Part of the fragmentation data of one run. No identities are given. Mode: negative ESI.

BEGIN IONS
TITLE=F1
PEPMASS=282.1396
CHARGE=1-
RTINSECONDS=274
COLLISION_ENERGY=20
268.940 48
266.103 71
263.005 65
252.003 49
244.978 39
222.971 48
217.987 61
216.977 55
216.960 44
216.919 56
198.140 48
194.975 52
183.137 50
178.985 45
177.155 50
169.079 97
154.987 45
154.033 46
145.060 100
143.863 43
128.056 62
125.866 51
END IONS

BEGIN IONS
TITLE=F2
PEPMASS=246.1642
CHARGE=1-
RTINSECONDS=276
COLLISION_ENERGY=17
246.164 11
228.875 10
228.155 12
228.138 12
203.795 10
200.981 8
199.176 13
199.147 8
198.144 42
197.118 13
178.116 11
172.918 9
169.033 8
166.862 11
157.108 11
154.901 7
143.101 100
135.019 7
133.062 9
120.064 22
112.986 7
108.984 7
END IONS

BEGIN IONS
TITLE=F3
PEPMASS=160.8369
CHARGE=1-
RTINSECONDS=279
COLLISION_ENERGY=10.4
160.837 100
142.987 19
118.027 80
116.992 10
116.916 15
END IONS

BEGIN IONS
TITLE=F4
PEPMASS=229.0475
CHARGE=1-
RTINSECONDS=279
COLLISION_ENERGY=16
229.047 16
212.887 3
210.996 6
202.069 3
190.951 3
185.870 3
185.853 7
182.953 2
178.889 5
172.876 3
150.096 10
150.042 4
149.091 100
141.993 4
135.003 3
127.864 2
124.954 3
122.030 2
120.935 4
116.996 3
107.044 5
100.013 4
END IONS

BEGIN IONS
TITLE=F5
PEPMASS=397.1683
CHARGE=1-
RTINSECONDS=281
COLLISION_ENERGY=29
397.166 57
363.879 52
332.956 53
294.974 54
291.025 65
289.926 63
276.966 77
273.012 66
266.980 53
245.163 68
242.985 89
241.124 96
210.971 62
193.014 77
180.958 72
168.973 73
167.102 63
150.072 83
134.094 73
129.016 90
120.973 100
116.079 56
END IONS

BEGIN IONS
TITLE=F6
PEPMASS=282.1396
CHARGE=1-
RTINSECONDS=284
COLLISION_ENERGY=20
263.977 18
262.989 31
241.989 16
222.976 20
220.136 17
216.986 51
216.939 50
203.828 24
198.982 46
196.998 29
187.869 13
186.051 27
179.008 27
178.975 100
151.890 26
145.056 55
143.103 42
141.878 49
130.077 20
128.971 16
127.025 21
125.090 30
END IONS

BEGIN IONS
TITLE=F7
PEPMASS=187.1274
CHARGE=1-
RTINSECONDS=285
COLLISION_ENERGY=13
187.130 44
172.843 9
169.840 4
168.852 11
150.883 5
146.021 5
144.948 3
144.917 6
144.042 5
143.858 11
143.833 15
142.130 25
142.111 17
141.862 3
141.149 3
141.124 100
141.108 45
140.991 7
118.994 16
116.987 6
116.068 11
107.034 13
END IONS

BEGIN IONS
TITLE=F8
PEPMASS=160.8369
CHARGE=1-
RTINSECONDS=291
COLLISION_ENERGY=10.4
160.837 100
119.013 19
118.921 12
118.016 3
END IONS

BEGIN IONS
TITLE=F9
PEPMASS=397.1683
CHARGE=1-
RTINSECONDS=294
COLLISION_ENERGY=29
397.163 54
369.159 51
362.186 42
338.953 44
318.941 42
317.157 51
316.971 49
256.975 84
228.080 76
195.045 60
193.936 47
189.047 55
184.955 41
152.049 48
138.028 52
134.054 47
131.031 58
125.858 79
116.990 65
105.054 100
103.028 51
101.022 100
END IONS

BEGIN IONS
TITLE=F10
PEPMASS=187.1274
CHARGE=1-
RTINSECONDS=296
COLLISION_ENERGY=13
187.129 67
172.864 9
169.114 7
168.824 7
166.988 12
154.887 6
144.880 10
143.863 14
143.842 20
142.130 24
142.110 14
141.858 13
141.123 100
141.105 32
140.983 6
139.104 15
139.088 9
132.014 9
131.999 8
120.972 9
116.974 16
106.984 7
END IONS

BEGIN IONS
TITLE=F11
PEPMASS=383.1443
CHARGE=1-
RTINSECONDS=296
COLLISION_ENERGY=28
383.144 100
357.155 5
356.130 5
355.147 14
355.115 12
332.076 4
322.980 5
267.058 5
244.973 6
228.945 4
222.975 6
222.031 6
216.986 5
202.938 5
193.069 6
186.965 4
178.187 6
164.831 4
158.835 6
148.837 6
137.018 4
114.052 8
END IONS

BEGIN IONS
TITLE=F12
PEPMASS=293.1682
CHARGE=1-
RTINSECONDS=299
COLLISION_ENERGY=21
256.978 10
254.975 10
252.155 8
251.109 11
249.105 9
248.793 8
237.104 20
236.100 85
230.960 11
223.148 12
222.152 49
221.147 100
221.116 35
220.140 89
214.057 8
208.163 8
193.074 12
192.106 19
148.015 13
142.987 14
130.987 9
111.033 13
END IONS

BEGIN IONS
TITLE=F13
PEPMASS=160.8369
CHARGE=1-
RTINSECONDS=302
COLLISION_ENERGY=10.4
160.838 100
159.185 2
145.039 2
143.863 6
135.023 7
129.845 9
118.974 17
118.919 10
118.023 5
116.887 3
END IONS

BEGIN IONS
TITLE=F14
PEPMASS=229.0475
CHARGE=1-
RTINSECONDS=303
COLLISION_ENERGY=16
213.126 4
212.948 2
211.948 3
201.970 2
193.885 2
191.944 3
187.866 6
185.864 3
184.875 3
157.927 5
150.090 16
149.126 2
149.091 100
148.078 4
145.001 4
140.942 4
138.943 3
137.944 2
134.054 3
126.852 2
116.989 1
109.989 3
END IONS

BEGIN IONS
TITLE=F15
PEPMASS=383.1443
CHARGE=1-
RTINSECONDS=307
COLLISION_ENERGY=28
383.143 100
356.150 5
355.151 5
337.163 5
322.921 4
288.941 4
285.024 6
278.961 3
268.146 4
260.973 4
248.978 4
247.898 4
238.989 4
237.177 4
200.992 3
189.087 3
172.995 7
162.834 5
154.996 5
134.882 5
119.069 3
112.975 9
END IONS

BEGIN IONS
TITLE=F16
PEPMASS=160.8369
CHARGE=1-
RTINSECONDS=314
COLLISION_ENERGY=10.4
160.837 100
144.963 3
143.904 13
120.931 5
116.925 29
END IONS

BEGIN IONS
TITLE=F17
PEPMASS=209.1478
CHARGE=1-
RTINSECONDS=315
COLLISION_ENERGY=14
209.149 100
190.999 20
182.981 7
174.915 30
173.049 3
172.885 9
168.985 27
167.849 13
163.120 4
154.909 16
154.056 5
152.040 3
151.106 3
144.854 18
140.979 12
137.093 17
136.856 4
133.059 16
129.864 23
127.866 31
121.874 3
116.989 13
END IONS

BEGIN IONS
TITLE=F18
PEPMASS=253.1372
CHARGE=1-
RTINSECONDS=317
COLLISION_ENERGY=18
253.136 10
226.072 10
224.090 13
219.841 52
219.823 24
219.796 13
217.849 20
216.980 10
210.152 47
209.150 100
209.125 23
203.825 9
201.825 79
199.832 17
195.131 11
181.004 8
178.977 14
148.994 13
121.053 10
109.100 9
106.035 9
102.980 8
END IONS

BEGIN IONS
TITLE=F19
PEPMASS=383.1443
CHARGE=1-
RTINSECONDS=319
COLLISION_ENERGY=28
383.145 100
356.149 4
355.151 4
328.913 3
315.966 5
302.944 4
300.988 4
278.978 6
276.982 5
263.011 5
246.993 4
237.075 9
232.999 4
218.998 4
216.976 6
202.981 3
170.076 6
166.993 3
162.833 4
146.989 4
109.025 5
101.023 7
END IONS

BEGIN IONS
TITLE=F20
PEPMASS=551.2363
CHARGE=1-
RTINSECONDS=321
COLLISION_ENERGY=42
537.909 66
536.908 68
534.911 39
478.934 60
478.911 38
476.924 29
437.116 32
404.919 30
402.913 39
357.972 29
268.934 100
268.905 51
266.946 43
262.023 32
259.918 36
183.071 28
176.076 37
162.835 31
144.851 48
130.892 35
113.020 54
112.982 91
END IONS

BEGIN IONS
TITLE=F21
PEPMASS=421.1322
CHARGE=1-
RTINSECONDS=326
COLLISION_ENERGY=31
404.922 84
404.876 48
404.844 26
364.950 34
345.242 30
341.094 63
333.974 31
301.341 43
298.986 63
292.967 26
278.976 67
278.932 33
276.985 30
267.982 39
256.976 65
234.998 26
226.988 30
214.975 27
177.050 31
160.828 45
136.985 40
112.981 100
END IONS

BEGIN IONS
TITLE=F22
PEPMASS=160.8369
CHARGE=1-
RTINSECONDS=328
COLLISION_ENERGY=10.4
143.861 86
132.988 73
129.865 100
124.975 26
118.023 75
102.016 47
END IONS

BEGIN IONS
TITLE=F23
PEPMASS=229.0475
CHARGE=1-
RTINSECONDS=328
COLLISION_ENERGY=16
229.049 16
210.858 2
202.986 3
193.878 2
190.989 2
187.858 4
185.872 4
185.849 3
184.946 2
168.147 2
166.917 3
160.810 3
151.094 4
150.096 24
149.893 2
149.093 100
146.018 4
143.838 3
139.939 3
134.064 2
133.044 2
116.992 5
END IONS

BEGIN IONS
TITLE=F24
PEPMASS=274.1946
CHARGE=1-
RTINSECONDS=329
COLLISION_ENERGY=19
274.194 17
259.835 10
256.183 10
253.982 17
246.026 13
226.172 16
224.162 14
212.141 9
185.880 14
184.869 10
172.139 12
171.133 100
169.142 10
154.979 17
154.130 13
153.126 27
153.103 20
120.985 9
120.057 23
112.973 14
110.890 12
101.015 10
END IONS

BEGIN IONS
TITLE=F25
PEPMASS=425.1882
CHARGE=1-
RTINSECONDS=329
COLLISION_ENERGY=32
425.192 100
370.170 3
369.165 9
367.149 5
345.239 2
342.965 3
301.171 3
300.957 3
270.976 3
255.003 2
252.993 3
239.990 3
211.001 4
181.935 3
181.112 2
174.046 3
146.972 3
144.839 3
138.096 3
129.015 3
125.863 3
113.020 3
END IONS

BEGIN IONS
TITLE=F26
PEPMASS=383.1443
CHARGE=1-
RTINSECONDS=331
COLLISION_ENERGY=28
383.146 100
347.205 7
347.184 8
326.985 6
281.000 5
278.978 7
263.146 5
262.988 10
260.991 6
260.953 6
250.992 7
244.963 5
216.950 5
193.122 5
180.985 5
178.985 6
176.119 7
174.028 8
171.072 5
158.900 5
137.977 7
116.880 6
END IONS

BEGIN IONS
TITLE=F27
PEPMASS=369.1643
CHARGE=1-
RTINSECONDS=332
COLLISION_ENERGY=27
369.164 100
350.965 2
332.854 4
313.138 2
307.805 2
273.004 3
236.034 3
216.981 2
216.952 3
214.024 2
205.120 3
204.989 3
192.979 2
189.961 2
179.965 3
179.051 3
178.990 3
178.051 3
161.939 3
156.134 3
142.971 3
121.021 4
END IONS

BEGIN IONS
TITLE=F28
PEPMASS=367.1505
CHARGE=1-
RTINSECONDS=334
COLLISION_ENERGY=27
367.151 100
328.980 5
323.104 4
311.127 4
298.990 2
290.957 3
282.974 3
273.010 2
267.088 2
253.132 3
221.094 2
220.984 3
216.986 3
209.148 3
208.947 3
194.989 2
171.923 3
167.004 3
144.986 3
143.066 2
114.994 2
102.981 3
END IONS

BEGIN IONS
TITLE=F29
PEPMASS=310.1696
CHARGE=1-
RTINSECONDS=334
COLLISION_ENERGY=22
310.169 37
268.180 29
253.104 28
252.169 31
250.978 38
247.136 30
216.877 26
214.811 25
212.952 25
210.152 35
210.112 33
204.971 26
198.997 25
188.991 39
184.010 29
183.007 50
169.985 32
156.914 33
152.079 100
149.893 27
147.041 26
146.051 28
END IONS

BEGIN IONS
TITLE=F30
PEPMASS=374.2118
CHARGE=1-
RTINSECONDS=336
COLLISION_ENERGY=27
354.961 58
337.048 66
335.971 56
334.974 54
290.101 60
278.934 56
273.118 100
272.988 64
271.152 76
266.973 65
240.983 66
222.857 56
212.049 51
203.065 64
165.052 52
160.837 52
151.075 48
137.095 62
127.084 69
120.975 55
113.057 56
108.010 59
END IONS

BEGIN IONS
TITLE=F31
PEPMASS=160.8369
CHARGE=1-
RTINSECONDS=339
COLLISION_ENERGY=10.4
160.837 100
143.857 24
130.952 10
125.933 21
121.050 29
118.015 42
116.925 52
END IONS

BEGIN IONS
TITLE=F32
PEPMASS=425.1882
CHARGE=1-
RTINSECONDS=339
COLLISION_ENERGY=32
425.189 100
397.195 3
370.171 7
369.163 10
369.111 5
368.155 16
368.126 7
367.149 47
356.971 6
345.241 4
345.220 4
340.978 3
252.042 3
224.994 5
222.997 3
188.873 4
184.842 3
169.008 3
157.841 4
154.989 3
105.051 4
101.021 8
END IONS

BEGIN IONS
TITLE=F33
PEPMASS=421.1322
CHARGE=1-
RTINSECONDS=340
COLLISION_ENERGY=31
405.917 27
404.918 25
404.894 28
387.238 20
368.010 24
367.149 100
367.093 55
350.977 15
341.093 16
296.995 33
281.981 15
278.978 51
278.932 19
256.980 23
228.962 15
187.002 18
173.059 15
162.835 24
154.849 22
144.977 29
113.020 16
112.979 23
END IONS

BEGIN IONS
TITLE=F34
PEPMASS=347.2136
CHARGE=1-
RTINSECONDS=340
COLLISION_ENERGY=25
347.214 100
328.978 4
315.101 4
306.976 5
302.216 14
301.206 21
301.166 7
290.986 4
286.178 4
285.182 8
281.143 4
271.165 12
271.125 4
270.151 7
269.147 22
269.077 11
254.011 6
220.162 3
216.986 6
164.818 4
123.141 4
109.061 4
END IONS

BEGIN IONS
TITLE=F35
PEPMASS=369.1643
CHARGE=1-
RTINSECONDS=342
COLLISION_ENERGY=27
369.159 100
353.225 3
353.016 3
314.143 3
313.141 4
312.984 3
311.139 6
275.118 3
272.994 3
260.988 3
244.978 3
214.975 5
213.120 3
194.966 4
193.001 3
184.013 3
183.010 6
177.002 3
172.089 3
169.001 4
115.060 4
106.989 3
END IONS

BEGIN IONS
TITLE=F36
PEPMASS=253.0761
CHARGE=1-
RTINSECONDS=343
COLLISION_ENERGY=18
253.073 100
236.073 9
225.049 7
223.078 6
221.031 6
219.838 19
219.809 9
214.985 10
211.011 7
206.982 8
204.983 5
201.830 30
201.811 12
199.835 6
192.053 9
178.082 6
165.085 6
164.063 5
156.942 5
148.980 6
144.867 8
128.991 8
END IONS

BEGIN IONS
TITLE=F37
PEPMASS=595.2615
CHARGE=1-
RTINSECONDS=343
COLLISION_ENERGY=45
537.274 45
532.931 41
391.000 63
367.154 83
367.128 65
367.081 65
360.982 41
333.007 40
304.024 39
274.103 50
273.971 42
259.032 39
231.045 44
203.002 57
199.095 36
190.995 52
187.865 100
146.860 36
144.867 70
123.026 46
113.986 46
112.983 84
END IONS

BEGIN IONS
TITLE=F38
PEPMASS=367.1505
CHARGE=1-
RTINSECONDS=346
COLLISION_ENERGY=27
367.150 100
329.945 1
329.900 2
328.978 3
313.144 1
308.956 1
304.936 2
293.096 2
290.974 2
266.978 2
264.949 1
236.985 3
233.981 3
224.977 1
220.136 1
216.939 1
182.967 2
158.982 1
155.990 1
END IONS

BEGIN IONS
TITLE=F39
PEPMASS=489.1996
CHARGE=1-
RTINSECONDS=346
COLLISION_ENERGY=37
470.966 53
429.203 42
418.964 40
378.985 38
370.170 43
365.129 46
342.909 36
340.909 34
322.967 44
306.952 45
289.000 38
271.968 48
270.993 62
268.985 39
242.983 100
226.970 35
220.997 40
206.975 34
177.021 38
135.005 48
112.981 88
109.064 35
END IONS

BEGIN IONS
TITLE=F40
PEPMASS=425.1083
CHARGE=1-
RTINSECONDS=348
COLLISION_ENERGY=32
397.203 2
397.156 2
397.125 2
379.073 2
370.171 2
370.157 2
369.159 14
369.095 3
368.151 16
368.102 5
367.149 100
345.227 2
327.195 2
318.963 2
276.124 2
264.980 2
263.005 2
254.964 3
160.034 2
142.854 2
138.988 2
101.022 2
END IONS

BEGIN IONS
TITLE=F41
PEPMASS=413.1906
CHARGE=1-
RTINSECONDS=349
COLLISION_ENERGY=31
413.190 100
383.207 4
375.024 4
347.181 4
334.190 4
290.985 4
272.899 4
270.970 4
266.968 4
253.128 4
251.024 4
232.965 5
223.070 5
206.968 4
202.989 4
198.963 4
176.969 4
164.072 4
160.837 4
117.012 4
115.036 4
110.988 5
END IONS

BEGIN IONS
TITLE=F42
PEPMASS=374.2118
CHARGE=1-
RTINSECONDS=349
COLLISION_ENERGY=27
354.968 79
338.025 78
317.018 67
316.920 61
304.960 73
298.974 56
295.165 58
294.987 77
290.975 100
282.990 56
276.975 77
266.964 79
258.993 53
254.071 70
233.986 60
224.983 89
191.066 71
190.913 58
145.097 74
135.001 61
134.010 58
103.048 72
END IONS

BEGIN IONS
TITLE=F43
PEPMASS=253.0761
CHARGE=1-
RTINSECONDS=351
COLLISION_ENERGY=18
253.076 100
237.137 2
236.064 3
223.069 5
219.833 8
218.811 6
216.031 3
214.992 6
201.827 11
193.047 3
191.052 3
190.081 4
189.075 4
178.083 6
174.054 5
165.087 6
162.053 4
160.069 5
149.054 3
147.021 3
116.995 3
105.019 7
END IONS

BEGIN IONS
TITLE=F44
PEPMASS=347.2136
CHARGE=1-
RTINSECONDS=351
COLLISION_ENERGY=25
347.213 100
306.964 5
302.212 8
302.188 4
301.212 36
301.181 10
290.976 5
289.101 6
286.187 5
285.174 9
283.193 4
278.979 4
269.146 19
269.085 4
268.973 4
267.987 4
160.842 5
149.079 4
130.968 4
128.991 3
109.979 4
109.043 3
END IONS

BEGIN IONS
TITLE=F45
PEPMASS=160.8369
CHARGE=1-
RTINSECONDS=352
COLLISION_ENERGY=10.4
160.834 100
143.829 9
118.925 29
117.026 10
END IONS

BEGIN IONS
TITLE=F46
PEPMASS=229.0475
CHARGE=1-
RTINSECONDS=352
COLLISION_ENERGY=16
229.046 19
212.867 5
210.991 4
185.871 8
185.849 6
184.949 3
184.936 3
184.859 3
178.869 5
176.891 5
151.101 3
151.063 3
150.096 11
150.080 5
149.092 100
149.069 22
149.008 6
148.897 3
138.923 3
136.977 2
121.000 4
116.985 5
END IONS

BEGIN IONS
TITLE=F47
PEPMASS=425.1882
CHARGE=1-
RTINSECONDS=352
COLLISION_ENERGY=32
425.191 74
385.971 2
370.165 5
370.131 4
369.158 13
368.151 28
367.149 100
345.237 7
345.195 2
344.963 2
332.366 2
302.980 2
300.976 2
287.003 2
224.988 2
205.863 2
202.992 2
167.012 3
138.995 2
128.020 2
127.863 2
125.862 2
END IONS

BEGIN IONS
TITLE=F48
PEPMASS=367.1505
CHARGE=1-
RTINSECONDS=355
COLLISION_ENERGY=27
367.150 100
326.951 1
268.977 2
260.953 1
216.982 3
185.937 1
161.952 2
161.814 1
END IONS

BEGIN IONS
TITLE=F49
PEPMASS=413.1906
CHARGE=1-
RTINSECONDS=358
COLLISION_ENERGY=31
413.190 100
377.264 3
356.968 2
342.941 2
340.181 3
336.906 2
328.948 3
306.950 3
302.969 2
290.977 3
282.935 2
266.206 3
254.012 2
249.006 2
248.967 4
238.987 4
203.001 4
184.993 2
176.003 3
162.817 3
160.830 3
144.971 3
END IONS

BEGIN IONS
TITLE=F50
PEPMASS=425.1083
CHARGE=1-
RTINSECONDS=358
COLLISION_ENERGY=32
425.103 2
398.202 1
370.164 2
370.150 4
369.163 19
369.108 4
368.151 22
368.103 4
367.762 1
367.150 100
347.247 1
346.199 3
345.234 2
333.229 2
330.141 1
326.980 2
303.225 1
280.974 1
254.933 1
228.975 2
203.005 2
153.002 2
END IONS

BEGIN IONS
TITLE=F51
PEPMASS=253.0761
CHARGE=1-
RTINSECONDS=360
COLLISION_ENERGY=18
253.075 100
238.120 3
236.072 8
228.983 5
223.062 4
221.041 5
219.837 9
219.816 4
207.084 3
206.072 7
201.830 4
199.832 3
194.056 4
192.054 6
191.051 3
189.045 3
176.067 6
162.053 5
151.007 4
145.051 4
132.072 4
130.999 4
END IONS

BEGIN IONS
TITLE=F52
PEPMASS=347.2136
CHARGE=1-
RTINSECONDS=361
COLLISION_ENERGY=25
347.213 100
330.992 7
328.977 6
308.980 3
302.215 5
301.212 27
290.976 6
285.170 10
271.165 4
269.146 18
269.111 4
269.018 3
254.052 4
242.975 4
240.979 6
226.986 4
207.225 4
152.995 4
147.070 3
114.052 6
110.066 5
109.060 8
END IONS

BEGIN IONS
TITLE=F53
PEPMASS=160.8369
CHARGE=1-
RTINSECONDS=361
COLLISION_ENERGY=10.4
160.835 100
144.888 35
143.859 61
END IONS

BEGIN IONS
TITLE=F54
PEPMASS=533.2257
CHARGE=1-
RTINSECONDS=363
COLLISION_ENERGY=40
479.947 46
387.979 55
338.987 86
330.996 78
315.007 47
302.966 71
288.965 49
274.992 74
268.917 73
263.005 48
237.166 48
216.986 70
208.954 85
182.035 68
176.067 85
154.987 55
148.964 95
142.984 66
138.997 66
135.040 93
130.880 80
112.983 100
END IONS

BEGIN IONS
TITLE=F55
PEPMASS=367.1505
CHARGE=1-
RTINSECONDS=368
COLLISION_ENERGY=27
367.151 100
298.982 1
156.900 2
144.997 2
END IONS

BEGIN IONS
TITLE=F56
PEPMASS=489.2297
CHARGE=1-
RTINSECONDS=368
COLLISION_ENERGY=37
369.159 9
367.153 10
367.138 12
347.198 14
334.968 6
315.021 6
284.989 6
206.985 5
178.031 7
177.027 54
170.879 6
162.835 8
160.840 9
146.852 6
144.041 9
143.040 100
133.036 14
120.008 7
118.915 5
113.008 6
112.978 13
105.062 8
END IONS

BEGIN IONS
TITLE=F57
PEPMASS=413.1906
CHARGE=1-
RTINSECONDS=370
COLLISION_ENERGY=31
413.188 100
356.976 2
342.973 3
335.974 2
328.978 3
299.156 4
284.918 3
272.986 3
271.981 4
270.002 3
266.975 6
265.989 4
235.149 2
222.997 2
216.980 4
172.926 2
154.989 6
138.019 3
134.997 4
113.024 5
108.981 3
100.939 3
END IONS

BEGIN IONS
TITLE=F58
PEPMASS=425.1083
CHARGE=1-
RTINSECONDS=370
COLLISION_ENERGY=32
381.163 1
370.168 4
369.165 25
369.083 1
368.149 28
368.053 2
367.320 1
367.150 100
345.241 2
345.219 2
345.176 2
344.976 2
342.971 2
306.989 2
290.968 1
222.978 2
209.810 2
198.953 3
184.874 2
182.045 2
160.837 2
160.810 2
END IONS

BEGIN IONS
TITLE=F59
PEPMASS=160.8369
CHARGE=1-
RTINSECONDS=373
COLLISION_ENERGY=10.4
160.838 100
143.858 8
127.866 24
118.019 7
116.910 18
END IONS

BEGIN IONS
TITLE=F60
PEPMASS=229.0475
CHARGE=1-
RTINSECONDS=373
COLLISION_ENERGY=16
229.046 13
211.867 3
210.994 4
210.970 4
189.985 4
187.858 3
186.872 5
185.870 11
184.944 6
184.851 5
182.859 2
175.108 3
167.144 2
166.943 2
150.095 15
149.092 100
149.034 2
148.901 4
141.860 6
140.869 3
111.069 2
107.009 2
END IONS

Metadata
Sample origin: Homo sapiens
Acquired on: Agilent 6550 QTOF
Sample: material: follicular fluid; method: RPLC negative mode; sample source: Follicular fluid; fertility status: Control
Dataset: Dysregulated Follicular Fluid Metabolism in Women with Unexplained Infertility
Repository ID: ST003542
